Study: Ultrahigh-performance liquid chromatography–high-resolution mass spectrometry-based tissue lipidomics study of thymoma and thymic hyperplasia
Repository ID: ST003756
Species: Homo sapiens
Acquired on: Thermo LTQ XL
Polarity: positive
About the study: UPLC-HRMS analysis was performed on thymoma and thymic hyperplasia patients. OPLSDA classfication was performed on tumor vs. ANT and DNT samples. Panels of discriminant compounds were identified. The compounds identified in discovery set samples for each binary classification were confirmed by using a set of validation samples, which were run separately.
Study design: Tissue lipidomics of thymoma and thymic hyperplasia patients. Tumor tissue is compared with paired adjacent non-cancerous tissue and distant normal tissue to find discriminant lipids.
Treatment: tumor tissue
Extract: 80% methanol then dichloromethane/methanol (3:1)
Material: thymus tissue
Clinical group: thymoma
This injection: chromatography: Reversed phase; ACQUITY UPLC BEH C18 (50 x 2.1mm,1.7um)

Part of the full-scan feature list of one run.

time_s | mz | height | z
717 | 132.101 | 8.0e4 | -
717 | 790.646 | 8.5e3 | -
718 | 788.557 | 1.1e4 | -
718 | 788.532 | 1.0e4 | -
718 | 789.715 | 5.0e3 | -
719 | 788.723 | 8.7e3 | -
719 | 786.600 | 5.5e3 | 1
720 | 643.632 | 5.1e3 | -
721 | 592.564 | 2.3e4 | 1
721 | 770.568 | 2.0e4 | 1
721 | 598.574 | 9.1e3 | 1
722 | 636.554 | 7.3e4 | 1
722 | 798.633 | 2.3e4 | -
722 | 637.621 | 9.8e3 | 1
722 | 198.666 | 6.3e3 | -
722 | 788.474 | 5.6e3 | -
723 | 196.771 | 7.4e3 | -
724 | 664.586 | 8.3e4 | 1
724 | 734.603 | 8.4e3 | 1
725 | 799.636 | 1.0e4 | -
725 | 196.769 | 7.5e3 | -
725 | 618.579 | 7.1e3 | 1
729 | 662.569 | 2.2e4 | 1
729 | 196.774 | 5.6e3 | -
731 | 778.572 | 1.2e4 | 1
732 | 690.601 | 2.9e4 | 1
732 | 644.595 | 8.3e3 | 1
732 | 196.778 | 6.2e3 | -
733 | 841.647 | 1.3e4 | -
736 | 302.305 | 1.1e4 | 1
739 | 132.101 | 7.9e4 | -
739 | 115.122 | 5.1e4 | -
739 | 840.644 | 2.7e4 | -
739 | 824.648 | 7.6e3 | 1
742 | 113.107 | 6.9e4 | -
743 | 116.143 | 4.2e4 | -
744 | 754.571 | 6.0e3 | 1
745 | 145.169 | 7.2e4 | -
745 | 113.107 | 6.8e4 | -
747 | 566.560 | 2.4e4 | 1
749 | 611.618 | 4.9e4 | 1
749 | 240.268 | 1.3e4 | -
749 | 196.154 | 5.4e3 | -
750 | 240.180 | 6.8e3 | -
753 | 114.091 | 9.9e3 | -
754 | 555.580 | 7.3e3 | 1
756 | 478.496 | 9.6e3 | -
756 | 822.597 | 7.4e3 | 1
759 | 610.623 | 6.7e4 | 1
760 | 565.565 | 2.6e4 | -
760 | 212.149 | 6.4e3 | -
760 | 122.096 | 6.3e3 | -
761 | 132.101 | 7.6e4 | -
762 | 772.583 | 7.1e4 | 1
762 | 746.533 | 5.1e3 | -
763 | 196.773 | 6.6e3 | -
763 | 746.541 | 6.1e3 | 1
763 | 566.569 | 6.0e3 | -
764 | 768.548 | 8.4e3 | 1
765 | 132.101 | 7.6e4 | -
765 | 665.664 | 1.9e4 | -
766 | 663.649 | 2.2e4 | 1
766 | 756.631 | 6.3e3 | 1
767 | 714.601 | 6.5e3 | -
768 | 618.591 | 1.3e4 | 1
768 | 666.667 | 7.4e3 | -
770 | 614.557 | 2.3e4 | 1
772 | 663.572 | 7.3e3 | 1
773 | 196.774 | 6.4e3 | -
774 | 532.529 | 5.2e3 | -
775 | 662.569 | 2.0e4 | -
775 | 519.522 | 7.6e3 | -
776 | 240.268 | 7.8e4 | 1
776 | 690.601 | 3.2e4 | 1
776 | 825.653 | 1.5e4 | -
776 | 787.665 | 6.4e3 | 1
776 | 109.075 | 5.2e3 | -
777 | 521.539 | 5.0e4 | 1
779 | 824.650 | 3.5e4 | -
779 | 143.154 | 1.2e4 | -
779 | 506.518 | 5.9e3 | -
779 | 125.070 | 5.1e3 | -
782 | 145.169 | 7.3e4 | -
782 | 116.143 | 4.0e4 | -
782 | 812.613 | 1.3e4 | 1
783 | 139.122 | 2.1e4 | -
783 | 717.619 | 4.9e3 | -
784 | 196.772 | 6.5e3 | -
785 | 688.585 | 6.9e3 | 1
785 | 609.617 | 6.2e3 | -
787 | 111.091 | 4.6e4 | -
787 | 761.650 | 1.3e4 | 1
787 | 716.616 | 1.1e4 | -
787 | 547.554 | 9.0e3 | 1
787 | 184.180 | 8.7e3 | -
787 | 157.133 | 6.7e3 | -
787 | 867.663 | 6.2e3 | 1
787 | 194.117 | 5.5e3 | -
788 | 113.107 | 7.2e4 | -
788 | 266.284 | 2.4e4 | 1
788 | 529.515 | 6.1e3 | -
789 | 800.669 | 1.7e4 | -
789 | 460.267 | 8.3e3 | -
790 | 866.660 | 1.2e4 | -
790 | 549.570 | 9.0e3 | -
790 | 151.096 | 8.5e3 | -
790 | 168.123 | 8.2e3 | -
792 | 145.169 | 7.6e4 | -
792 | 130.158 | 2.2e4 | -
792 | 265.008 | 7.6e3 | -
792 | 798.597 | 5.4e3 | 1
793 | 115.122 | 5.2e4 | -
793 | 799.667 | 4.4e4 | -
794 | 100.111 | 2.0e4 | -
795 | 103.130 | 2.4e4 | -
795 | 384.934 | 8.2e3 | -
796 | 813.681 | 2.0e4 | -
797 | 608.615 | 5.4e4 | -
797 | 104.106 | 2.2e4 | -
797 | 167.012 | 9.4e3 | -
799 | 145.169 | 7.8e4 | 1
799 | 116.106 | 1.6e4 | -
799 | 141.113 | 1.3e4 | -
801 | 780.588 | 3.5e4 | 1
801 | 814.684 | 9.5e3 | -
802 | 844.603 | 1.5e4 | -
802 | 674.605 | 6.8e3 | 1
803 | 831.692 | 1.4e4 | 1
805 | 195.122 | 1.3e4 | -
806 | 786.249 | 8.2e3 | 1
810 | 125.107 | 2.2e4 | -
810 | 803.632 | 5.5e3 | -
811 | 773.650 | 2.4e4 | -
811 | 103.122 | 1.4e4 | -
813 | 132.101 | 7.7e4 | -
814 | 113.107 | 7.1e4 | -
814 | 633.627 | 3.4e4 | 1
814 | 117.138 | 2.9e4 | -
814 | 528.512 | 1.9e4 | -
815 | 110.059 | 1.3e4 | -
815 | 802.629 | 1.3e4 | -
815 | 126.054 | 7.5e3 | -
816 | 145.169 | 7.3e4 | -
819 | 840.644 | 9.6e3 | 1
820 | 132.101 | 7.3e4 | -
821 | 186.043 | 9.6e3 | -
826 | 850.666 | 4.0e4 | 1
828 | 799.666 | 4.7e4 | 1
828 | 614.570 | 3.4e4 | 1
830 | 586.538 | 1.7e4 | 1
831 | 818.588 | 2.6e4 | -
831 | 750.625 | 1.7e4 | 1
831 | 662.595 | 8.0e3 | 1
831 | 829.675 | 7.8e3 | 1
832 | 530.345 | 2.1e4 | 1
832 | 374.361 | 5.3e3 | -
832 | 662.541 | 5.3e3 | 1
832 | 304.299 | 5.0e3 | -
833 | 845.605 | 8.4e3 | -
834 | 688.585 | 3.0e4 | 1
834 | 330.336 | 2.8e4 | -
834 | 667.524 | 2.2e4 | 1
834 | 716.616 | 1.8e4 | 1
834 | 819.590 | 1.1e4 | 1
834 | 683.498 | 9.5e3 | 1
835 | 824.650 | 3.7e4 | 1
835 | 274.274 | 3.1e4 | -
835 | 762.598 | 1.5e4 | 1
835 | 800.650 | 1.4e4 | 1
835 | 665.490 | 5.4e3 | 1
835 | 556.542 | 5.0e3 | -
836 | 662.544 | 5.8e3 | 1
837 | 617.509 | 1.3e4 | 1
837 | 480.306 | 5.7e3 | -
838 | 358.367 | 3.0e4 | -
839 | 876.682 | 6.0e4 | 1
840 | 775.762 | 9.6e3 | 1
842 | 659.642 | 6.7e3 | 1
842 | 806.602 | 6.4e3 | -
843 | 624.627 | 2.9e4 | 1
844 | 113.107 | 5.9e4 | -
844 | 552.569 | 9.3e3 | 1
845 | 780.586 | 8.5e3 | 1
845 | 696.612 | 8.4e3 | 1
845 | 464.371 | 5.2e3 | -
847 | 730.573 | 7.7e4 | 1
847 | 221.060 | 1.5e4 | -
847 | 798.597 | 9.1e3 | 1
847 | 196.773 | 6.1e3 | -
848 | 516.424 | 2.1e4 | 1
849 | 578.586 | 7.3e4 | 1
849 | 623.643 | 2.0e4 | 1
850 | 692.616 | 3.0e4 | 1
851 | 664.586 | 4.2e4 | 1
852 | 518.527 | 1.2e4 | 1
852 | 643.524 | 8.9e3 | 1
852 | 516.512 | 5.9e3 | 1
852 | 488.392 | 5.8e3 | 1
853 | 506.527 | 1.8e4 | 1
853 | 569.595 | 1.5e4 | 1
